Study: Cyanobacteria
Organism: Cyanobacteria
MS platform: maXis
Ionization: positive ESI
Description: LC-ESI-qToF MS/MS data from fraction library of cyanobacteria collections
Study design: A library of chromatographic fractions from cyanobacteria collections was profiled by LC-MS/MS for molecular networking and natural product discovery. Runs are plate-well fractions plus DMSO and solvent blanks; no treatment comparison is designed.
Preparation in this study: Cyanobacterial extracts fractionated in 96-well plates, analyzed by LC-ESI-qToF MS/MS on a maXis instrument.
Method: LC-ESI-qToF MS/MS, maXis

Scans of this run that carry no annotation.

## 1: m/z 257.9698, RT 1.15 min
117.071 (9.9), 134.955 (25.1), 144.991 (9.6),
178.947 (100.0), 179.964 (18.6), 197.975 (9.6),
208.172 (14.1), 219.102 (10.5), 219.980 (10.3),
240.993 (10.5)

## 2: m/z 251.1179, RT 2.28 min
107.087 (60.7), 162.972 (100.0), 169.043 (62.9),
170.974 (56.2), 177.160 (92.1), 193.124 (94.4),
194.912 (62.9), 211.982 (62.9), 234.924 (71.9),
235.200 (86.5)

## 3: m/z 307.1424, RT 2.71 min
105.036 (29.9), 130.153 (27.2), 136.978 (29.9),
172.051 (35.3), 172.103 (29.9), 184.867 (35.3),
246.009 (29.9), 247.085 (28.8), 289.144 (33.2),
305.136 (100.0)

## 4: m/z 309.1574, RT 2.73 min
135.079 (8.2), 155.001 (6.0), 157.099 (5.5),
174.119 (6.1), 217.122 (6.7), 244.892 (5.5),
291.125 (9.0), 291.156 (7.9), 293.088 (7.4),
307.152 (100.0)

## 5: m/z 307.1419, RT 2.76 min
109.070 (9.3), 136.976 (9.0), 155.073 (9.0),
191.149 (12.2), 212.887 (9.0), 245.039 (9.0),
260.106 (9.0), 288.165 (9.2), 291.158 (10.3),
305.135 (100.0)

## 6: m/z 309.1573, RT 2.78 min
144.078 (3.8), 159.113 (4.7), 183.099 (6.6),
193.118 (5.2), 231.131 (4.3), 249.152 (4.9),
291.154 (5.9), 304.204 (4.0), 307.109 (9.0),
307.151 (100.0)

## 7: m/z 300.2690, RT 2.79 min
109.028 (39.9), 140.142 (100.0), 147.117 (35.8),
162.970 (35.1), 209.149 (59.5), 240.233 (35.1),
244.002 (37.8), 267.119 (35.1), 281.130 (48.7),
284.186 (39.2)

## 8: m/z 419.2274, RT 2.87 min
122.061 (22.7), 178.089 (25.3), 194.094 (20.4),
252.120 (62.5), 254.151 (28.3), 287.932 (20.4),
298.161 (41.8), 319.145 (21.1), 345.216 (20.7),
417.226 (100.0)

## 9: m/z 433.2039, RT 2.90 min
171.123 (64.0), 221.159 (61.6), 249.111 (67.4),
256.059 (77.9), 266.086 (64.0), 339.220 (66.3),
353.136 (69.7), 371.076 (61.6), 417.225 (83.7),
431.207 (100.0)

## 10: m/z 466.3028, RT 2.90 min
105.070 (15.1), 138.094 (19.3), 158.082 (15.3),
171.116 (22.2), 196.097 (18.4), 337.252 (27.9),
412.284 (100.0), 430.294 (46.8), 431.296 (32.7),
449.296 (22.4)

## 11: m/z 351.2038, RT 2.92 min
171.121 (14.0), 181.084 (11.4), 223.170 (14.3),
275.203 (14.5), 313.172 (11.4), 315.198 (11.9),
333.204 (22.0), 334.213 (17.4), 335.216 (13.7),
349.198 (100.0)

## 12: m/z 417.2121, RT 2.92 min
173.162 (53.8), 209.119 (57.2), 218.094 (42.0),
231.083 (47.9), 275.119 (42.9), 283.055 (44.6),
355.695 (48.8), 397.225 (43.7), 415.161 (45.4),
415.212 (100.0)
